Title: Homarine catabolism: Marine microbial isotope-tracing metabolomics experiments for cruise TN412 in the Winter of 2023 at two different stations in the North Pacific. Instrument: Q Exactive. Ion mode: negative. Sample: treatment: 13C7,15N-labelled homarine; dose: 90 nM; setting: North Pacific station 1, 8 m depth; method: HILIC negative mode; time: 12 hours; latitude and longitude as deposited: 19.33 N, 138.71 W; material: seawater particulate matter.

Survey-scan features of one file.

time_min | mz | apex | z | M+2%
4.99 | 93.019 | 4.9e4 | - | -
4.99 | 214.109 | 4.0e4 | - | -
4.99 | 152.082 | 4.0e4 | - | -
5.00 | 80.964 | 3.5e5 | - | -
5.00 | 134.046 | 9.3e4 | - | -
5.00 | 229.084 | 6.7e4 | - | -
5.00 | 165.041 | 6.3e4 | - | -
5.00 | 238.128 | 4.4e4 | - | -
5.02 | 94.040 | 1.2e5 | - | -
5.02 | 61.018 | 1.1e5 | - | -
5.02 | 235.121 | 9.6e4 | - | -
5.02 | 140.046 | 9.3e4 | - | -
5.02 | 103.039 | 8.5e4 | - | -
5.02 | 193.073 | 7.9e4 | - | -
5.02 | 178.062 | 6.9e4 | - | -
5.02 | 99.055 | 6.0e4 | - | -
5.02 | 179.093 | 5.8e4 | - | -
5.02 | 149.071 | 5.0e4 | - | -
5.02 | 108.044 | 5.0e4 | - | -
5.02 | 129.045 | 4.6e4 | - | -
5.02 | 72.992 | 4.4e4 | - | -
5.02 | 311.169 | 4.1e4 | - | -
5.02 | 160.087 | 4.1e4 | - | -
5.03 | 89.013 | 2.2e5 | - | -
5.03 | 184.062 | 1.8e5 | - | -
5.03 | 213.089 | 1.8e5 | - | -
5.03 | 188.094 | 1.3e5 | - | -
5.03 | 196.062 | 1.1e5 | - | -
5.03 | 243.100 | 9.2e4 | - | -
5.03 | 143.035 | 8.9e4 | - | -
5.03 | 251.105 | 6.6e4 | - | -
5.03 | 172.070 | 6.3e4 | - | -
5.03 | 158.035 | 5.4e4 | - | -
5.03 | 187.081 | 5.0e4 | - | -
5.03 | 108.032 | 5.0e4 | - | -
5.03 | 180.077 | 4.8e4 | - | -
5.03 | 215.105 | 4.7e4 | - | -
5.03 | 226.085 | 4.7e4 | - | -
5.03 | 264.101 | 4.5e4 | - | -
5.03 | 188.083 | 4.3e4 | - | -
5.03 | 172.051 | 4.3e4 | - | -
5.03 | 175.098 | 4.2e4 | - | -
5.03 | 254.105 | 4.1e4 | - | -
5.03 | 240.100 | 4.1e4 | - | -
5.05 | 115.050 | 6.6e4 | - | -
5.05 | 123.030 | 4.9e4 | - | -
5.05 | 92.013 | 4.3e4 | - | -
5.07 | 61.017 | 2.8e5 | - | -
5.07 | 61.027 | 7.1e4 | - | -
5.07 | 115.014 | 4.3e4 | - | -
5.08 | 87.008 | 9.5e4 | - | -
5.08 | 232.084 | 4.1e4 | - | -
5.10 | 138.019 | 6.0e4 | - | -
5.10 | 137.054 | 5.1e4 | - | -
5.11 | 61.027 | 7.9e4 | - | -
5.11 | 61.004 | 6.6e4 | - | -
5.11 | 73.016 | 4.2e4 | - | -
5.11 | 132.019 | 4.1e4 | - | -
5.13 | 134.046 | 1.2e5 | - | -
5.13 | 61.036 | 8.1e4 | - | -
5.14 | 61.001 | 3.6e5 | - | -
5.14 | 214.081 | 1.2e5 | - | -
5.14 | 200.057 | 8.2e4 | - | -
5.14 | 199.170 | 5.3e4 | - | -
5.14 | 141.066 | 4.7e4 | - | -
5.14 | 311.170 | 4.2e4 | - | -
5.16 | 103.039 | 8.0e4 | - | -
5.16 | 184.007 | 4.9e4 | - | -
5.16 | 126.066 | 4.2e4 | - | -
5.17 | 284.268 | 1.0e5 | - | -
5.17 | 199.062 | 5.9e4 | - | -
5.17 | 217.084 | 4.2e4 | - | -
5.19 | 257.116 | 6.3e4 | - | -
5.19 | 103.029 | 5.1e4 | - | -
5.22 | 214.081 | 1.4e5 | - | -
5.23 | 115.039 | 1.1e5 | - | -
5.23 | 66.017 | 5.2e4 | - | -
5.23 | 124.059 | 5.0e4 | - | -
5.23 | 148.070 | 4.0e4 | - | -
5.25 | 61.027 | 6.9e4 | - | -
5.25 | 174.086 | 4.2e4 | - | -
5.26 | 242.105 | 7.3e4 | - | -
5.26 | 166.062 | 7.2e4 | - | -
5.26 | 110.071 | 5.3e4 | - | -
5.26 | 266.116 | 5.3e4 | - | -
5.28 | 74.993 | 6.3e4 | - | -
5.28 | 61.004 | 6.3e4 | - | -
5.28 | 131.061 | 4.6e4 | - | -
5.30 | 134.046 | 1.7e5 | - | -
5.30 | 141.066 | 4.5e4 | - | -
5.31 | 160.087 | 5.0e4 | - | -
5.31 | 154.061 | 5.0e4 | - | -
5.34 | 170.996 | 7.5e4 | - | -
5.34 | 215.010 | 4.5e4 | - | -
5.34 | 221.154 | 4.4e4 | - | -
5.36 | 93.000 | 1.6e5 | - | -
5.36 | 137.071 | 7.2e4 | - | -
5.36 | 139.062 | 7.0e4 | - | -
5.36 | 207.088 | 6.0e4 | - | -
5.36 | 240.089 | 4.8e4 | - | -
5.37 | 122.035 | 4.7e5 | - | -
5.37 | 84.044 | 1.3e5 | - | -
5.39 | 133.040 | 2.0e5 | - | -
5.39 | 216.089 | 1.7e5 | - | -
5.39 | 125.071 | 1.1e5 | - | -
5.39 | 134.059 | 1.1e5 | - | -
5.39 | 197.083 | 6.3e4 | - | -
5.39 | 215.105 | 6.0e4 | - | -
5.39 | 224.094 | 6.0e4 | - | -
5.39 | 159.030 | 5.5e4 | - | -
5.39 | 215.069 | 4.9e4 | - | -
5.39 | 175.098 | 4.4e4 | - | -
5.39 | 129.045 | 4.3e4 | - | -
5.39 | 117.928 | 4.2e4 | - | -
5.42 | 124.059 | 5.1e4 | - | -
5.42 | 146.024 | 4.7e4 | - | -
5.43 | 61.017 | 3.1e5 | - | -
5.43 | 123.067 | 1.9e5 | - | -
5.43 | 210.078 | 1.5e5 | - | -
5.43 | 201.078 | 1.4e5 | - | -
5.43 | 120.019 | 1.0e5 | - | -
5.43 | 131.043 | 6.2e4 | - | -
5.43 | 158.055 | 5.9e4 | - | -
5.43 | 164.065 | 5.7e4 | - | -
5.43 | 134.054 | 5.2e4 | - | -
5.43 | 182.047 | 4.8e4 | - | -
5.45 | 135.067 | 2.6e5 | - | -
5.45 | 213.089 | 1.8e5 | - | -
5.45 | 164.082 | 1.7e5 | - | -
5.45 | 169.051 | 1.2e5 | - | -
5.45 | 117.020 | 1.1e5 | - | -
5.45 | 176.057 | 1.0e5 | - | -
5.45 | 155.036 | 1.0e5 | - | -
5.45 | 215.093 | 7.4e4 | - | -
5.45 | 189.089 | 6.8e4 | - | -
5.45 | 179.057 | 6.8e4 | - | -
5.45 | 199.062 | 5.5e4 | - | -
5.45 | 172.051 | 5.4e4 | - | -
5.45 | 178.073 | 5.3e4 | - | -
5.45 | 83.043 | 5.2e4 | - | -
5.45 | 187.081 | 5.2e4 | - | -
5.45 | 158.035 | 4.9e4 | - | -
5.45 | 187.098 | 4.5e4 | - | -
5.45 | 170.047 | 4.5e4 | - | -
5.45 | 97.003 | 4.4e4 | - | -
5.45 | 61.010 | 4.1e4 | - | -
5.45 | 217.084 | 4.1e4 | - | -
5.46 | 96.019 | 4.3e4 | - | -
5.48 | 61.017 | 1.5e5 | - | -
5.48 | 135.038 | 5.2e4 | - | -
5.48 | 151.070 | 4.1e4 | - | -
5.51 | 184.007 | 6.4e4 | - | -
5.51 | 108.044 | 5.7e4 | - | -
5.52 | 172.957 | 4.5e4 | - | -
5.54 | 61.004 | 5.6e4 | - | -
5.54 | 238.128 | 4.5e4 | - | -
5.55 | 76.987 | 4.3e5 | - | -
5.55 | 73.016 | 8.2e4 | - | -
5.55 | 76.003 | 8.0e4 | - | -
5.55 | 255.100 | 6.2e4 | - | -
5.55 | 223.074 | 5.8e4 | - | -
5.55 | 149.054 | 5.1e4 | - | -
5.55 | 192.089 | 4.7e4 | - | -
5.55 | 119.043 | 4.1e4 | - | -
5.57 | 204.089 | 1.0e5 | - | -
5.57 | 126.030 | 5.3e4 | - | -
5.58 | 166.062 | 8.7e4 | - | -
5.58 | 115.050 | 6.6e4 | - | -
5.58 | 72.992 | 6.2e4 | - | -
5.58 | 180.077 | 6.2e4 | - | -
5.58 | 147.056 | 5.4e4 | - | -
5.62 | 473.283 | 4.4e4 | - | -
5.62 | 377.983 | 4.2e4 | - | -
5.63 | 80.964 | 4.8e5 | - | -
5.63 | 116.928 | 2.0e5 | - | -
5.65 | 61.037 | 5.3e4 | - | -
5.66 | 76.969 | 3.5e5 | - | -
5.66 | 214.081 | 1.3e5 | - | -
5.66 | 184.007 | 5.7e4 | - | -
5.66 | 132.019 | 5.5e4 | - | -
5.66 | 93.020 | 4.4e4 | - | -
5.68 | 164.065 | 6.3e4 | - | -
5.68 | 141.066 | 4.2e4 | - | -
5.71 | 89.023 | 5.6e4 | - | -
5.71 | 76.003 | 4.2e4 | - | -
5.71 | 152.082 | 4.2e4 | - | -
5.74 | 283.638 | 4.4e4 | - | -
5.75 | 112.059 | 4.1e4 | - | -
5.75 | 220.084 | 4.0e4 | - | -
5.78 | 61.027 | 8.3e4 | - | -
5.78 | 229.084 | 6.4e4 | - | -
5.78 | 108.044 | 5.0e4 | - | -
5.80 | 207.066 | 8.0e4 | - | -
5.81 | 93.033 | 1.9e5 | - | -
5.84 | 214.081 | 1.5e5 | - | -
5.84 | 158.035 | 5.5e4 | - | -
5.84 | 179.057 | 4.7e4 | - | -
5.84 | 215.010 | 4.5e4 | - | -
5.86 | 114.935 | 5.9e4 | - | -
5.86 | 93.028 | 5.0e4 | - | -
5.86 | 110.037 | 4.5e4 | - | -
5.88 | 61.002 | 2.4e5 | - | -
5.91 | 61.998 | 9.6e4 | - | -
5.91 | 164.057 | 6.9e4 | - | -
5.91 | 122.054 | 5.0e4 | - | -
5.91 | 66.017 | 4.3e4 | - | -
5.92 | 187.098 | 4.1e4 | - | -
5.94 | 135.038 | 5.5e4 | - | -
5.95 | 63.991 | 2.2e5 | - | -
5.95 | 62.984 | 1.6e5 | - | -
5.97 | 337.907 | 5.7e4 | - | -
5.98 | 157.012 | 5.0e4 | - | -
5.98 | 61.037 | 4.3e4 | - | -
6.00 | 191.057 | 7.7e4 | - | -
6.00 | 207.945 | 5.7e4 | - | -
6.00 | 273.918 | 4.6e4 | - | -
6.01 | 99.055 | 4.8e4 | - | -
6.01 | 199.170 | 4.6e4 | - | -
6.01 | 62.991 | 4.4e4 | - | -
6.01 | 171.138 | 4.3e4 | - | -
6.01 | 292.923 | 4.3e4 | - | -
6.05 | 146.024 | 4.4e4 | - | -
6.08 | 76.969 | 3.1e5 | - | -
6.08 | 93.033 | 2.3e5 | - | -
6.09 | 61.002 | 2.3e5 | - | -
6.11 | 225.089 | 1.6e5 | - | -
6.11 | 237.089 | 1.1e5 | - | -
6.11 | 178.073 | 6.4e4 | - | -
6.11 | 255.100 | 6.3e4 | - | -
6.11 | 180.077 | 5.8e4 | - | -
6.11 | 126.030 | 5.0e4 | - | -
6.11 | 103.029 | 4.8e4 | - | -
6.11 | 226.110 | 4.1e4 | - | -
6.12 | 61.115 | 1.8e5 | - | -
6.12 | 104.024 | 1.7e5 | - | -
6.12 | 172.070 | 7.4e4 | - | -
6.12 | 131.043 | 6.2e4 | - | -
6.12 | 312.012 | 5.5e4 | - | -
6.12 | 129.018 | 5.3e4 | - | -
6.12 | 238.128 | 5.3e4 | - | -
6.14 | 76.987 | 3.5e5 | - | -
6.14 | 188.057 | 1.1e5 | - | -
6.14 | 166.062 | 9.6e4 | - | -
6.14 | 149.082 | 7.6e4 | - | -
6.14 | 64.018 | 6.9e4 | - | -
6.14 | 83.043 | 6.7e4 | - | -
6.14 | 229.084 | 6.7e4 | - | -
6.14 | 132.039 | 6.6e4 | - | -
6.14 | 112.051 | 6.4e4 | - | -
6.14 | 151.070 | 6.1e4 | - | -
6.14 | 160.087 | 5.3e4 | - | -
6.14 | 187.081 | 5.1e4 | - | -
6.14 | 148.070 | 4.8e4 | - | -
6.14 | 82.048 | 4.5e4 | - | -
6.15 | 149.054 | 5.5e4 | - | -
6.15 | 108.044 | 4.9e4 | - | -
6.18 | 124.051 | 5.0e5 | - | -
6.18 | 95.024 | 4.3e5 | - | -
6.18 | 138.066 | 4.2e5 | - | -
6.18 | 97.040 | 2.8e5 | - | -
6.18 | 94.040 | 1.3e5 | - | -
6.18 | 164.065 | 7.2e4 | - | -
6.18 | 72.992 | 6.2e4 | - | -
6.18 | 175.098 | 6.0e4 | - | -
6.18 | 154.061 | 5.8e4 | - | -
6.18 | 116.034 | 5.8e4 | - | -
6.18 | 170.047 | 4.9e4 | - | -
6.18 | 176.046 | 4.8e4 | - | -
6.20 | 160.070 | 6.2e4 | - | -
6.21 | 89.023 | 5.6e4 | - | -
6.23 | 91.039 | 7.4e4 | - | -
6.23 | 334.897 | 4.4e4 | - | -
6.26 | 114.935 | 6.6e4 | - | -
6.26 | 215.105 | 5.0e4 | - | -
6.26 | 124.059 | 4.9e4 | - | -
6.26 | 199.170 | 4.7e4 | - | -
6.26 | 87.008 | 4.7e4 | - | -
6.26 | 61.037 | 4.7e4 | - | -
6.26 | 148.112 | 4.4e4 | - | -
6.29 | 223.074 | 5.9e4 | - | -
6.32 | 185.046 | 4.2e4 | - | -
6.34 | 84.019 | 1.3e5 | - | -
6.34 | 137.054 | 6.2e4 | - | -
6.34 | 96.044 | 5.9e4 | - | -
6.34 | 290.018 | 5.9e4 | - | -
6.34 | 100.003 | 4.3e4 | - | -
6.35 | 99.019 | 1.9e5 | - | -
6.35 | 122.071 | 1.4e5 | - | -
6.35 | 137.046 | 1.1e5 | - | -
6.35 | 94.004 | 8.0e4 | - | -
6.35 | 176.094 | 7.4e4 | - | -
6.35 | 68.024 | 6.6e4 | - | -
6.35 | 158.055 | 6.5e4 | - | -
6.35 | 122.054 | 6.1e4 | - | -
6.35 | 139.062 | 5.6e4 | - | -
6.35 | 64.018 | 5.2e4 | - | -
6.35 | 107.060 | 5.0e4 | - | -
6.35 | 93.019 | 4.9e4 | - | -
6.35 | 108.032 | 4.5e4 | - | -
6.37 | 114.019 | 1.2e5 | - | -
6.37 | 84.008 | 9.1e4 | - | -
6.37 | 76.003 | 6.4e4 | - | -
6.37 | 73.016 | 5.5e4 | - | -
6.37 | 172.007 | 5.3e4 | - | -
6.37 | 141.066 | 4.6e4 | - | -
6.38 | 122.035 | 4.9e5 | - | -
6.38 | 108.056 | 3.4e5 | - | -
6.38 | 134.071 | 2.8e5 | - | -
6.38 | 73.028 | 2.5e5 | - | -
6.38 | 156.056 | 1.5e5 | - | -
6.38 | 144.060 | 1.5e5 | - | -
6.38 | 174.067 | 1.1e5 | - | -
6.38 | 151.062 | 1.1e5 | - | -
6.38 | 119.048 | 1.0e5 | - | -
6.38 | 241.085 | 8.1e4 | - | -
6.38 | 164.057 | 7.0e4 | - | -
6.38 | 158.035 | 6.5e4 | - | -
6.38 | 125.071 | 6.4e4 | - | -
6.38 | 119.043 | 6.4e4 | - | -
6.38 | 252.101 | 6.3e4 | - | -
6.38 | 110.071 | 6.2e4 | - | -
6.38 | 199.062 | 6.1e4 | - | -
6.38 | 93.028 | 6.0e4 | - | -
6.38 | 178.062 | 6.0e4 | - | -
6.38 | 123.030 | 5.7e4 | - | -
6.38 | 152.082 | 5.2e4 | - | -
6.38 | 240.100 | 5.1e4 | - | -
6.38 | 187.098 | 5.0e4 | - | -
6.38 | 80.024 | 4.8e4 | - | -
6.38 | 131.061 | 4.5e4 | - | -
6.40 | 185.083 | 1.6e5 | - | -
6.40 | 213.089 | 1.6e5 | - | -
6.40 | 61.017 | 1.1e5 | - | -
6.40 | 227.105 | 9.9e4 | - | -
6.40 | 176.057 | 9.7e4 | - | -
6.40 | 117.045 | 9.5e4 | - | -
6.40 | 119.035 | 8.3e4 | - | -
6.40 | 123.019 | 7.5e4 | - | -
6.40 | 188.082 | 7.2e4 | - | -
6.40 | 182.047 | 6.5e4 | - | -
6.40 | 205.073 | 5.5e4 | - | -
6.40 | 266.116 | 5.4e4 | - | -
6.40 | 159.031 | 5.2e4 | - | -
6.40 | 226.073 | 4.4e4 | - | -
6.40 | 473.284 | 4.2e4 | - | -
6.41 | 71.013 | 2.9e5 | - | -
6.41 | 63.999 | 8.0e4 | - | -
6.41 | 143.057 | 6.1e4 | - | -
6.43 | 61.001 | 4.0e5 | - | -
6.43 | 135.970 | 7.7e4 | - | -
6.43 | 239.140 | 6.9e4 | - | -
6.43 | 112.998 | 4.1e4 | - | -
6.46 | 121.029 | 9.7e4 | - | -
6.46 | 110.024 | 5.2e4 | - | -
6.46 | 171.138 | 4.1e4 | - | -
6.47 | 115.039 | 6.4e4 | - | -
6.47 | 129.045 | 6.3e4 | - | -
6.47 | 224.094 | 5.9e4 | - | -
6.47 | 72.992 | 4.2e4 | - | -
6.49 | 61.036 | 7.0e4 | - | -
6.49 | 97.003 | 4.5e4 | - | -
6.50 | 108.056 | 2.1e5 | - | -
6.52 | 96.019 | 4.5e4 | - | -
6.52 | 212.131 | 4.4e4 | - | -
6.52 | 83.032 | 4.1e4 | - | -
6.53 | 154.087 | 6.7e4 | - | -
6.55 | 61.017 | 2.1e5 | - | -
6.55 | 214.081 | 1.7e5 | - | -
6.55 | 137.046 | 8.5e4 | - | -
6.55 | 83.043 | 4.8e4 | - | -
6.56 | 158.035 | 6.3e4 | - | -
6.56 | 68.024 | 5.0e4 | - | -
6.56 | 158.055 | 4.3e4 | - | -
6.56 | 119.043 | 4.1e4 | - | -
6.62 | 400.868 | 6.1e4 | - | -
6.66 | 140.965 | 4.2e4 | - | -
6.67 | 151.051 | 5.8e4 | - | -
6.67 | 160.070 | 4.7e4 | - | -
6.67 | 112.051 | 4.1e4 | - | -
6.69 | 61.017 | 2.3e5 | - | -
6.69 | 294.904 | 1.0e5 | - | -
6.69 | 203.094 | 9.1e4 | - | -
6.69 | 207.066 | 5.8e4 | - | -
6.69 | 214.109 | 5.4e4 | - | -
6.70 | 122.967 | 1.6e5 | - | -
6.70 | 215.093 | 6.3e4 | - | -
6.70 | 115.050 | 5.8e4 | - | -
6.70 | 212.133 | 4.4e4 | - | -
6.70 | 211.278 | 4.1e4 | - | -
6.72 | 162.959 | 1.8e5 | - | -
6.72 | 212.018 | 5.1e4 | - | -
6.73 | 61.027 | 7.4e4 | - | -
6.75 | 114.935 | 5.3e4 | - | -
6.78 | 312.012 | 6.9e4 | - | -
6.78 | 251.105 | 5.0e4 | - | -
6.78 | 146.024 | 4.6e4 | - | -
6.78 | 266.116 | 4.4e4 | - | -
6.79 | 73.016 | 4.1e4 | - | -
6.81 | 293.177 | 5.9e4 | - | -
6.81 | 164.071 | 4.5e4 | - | -
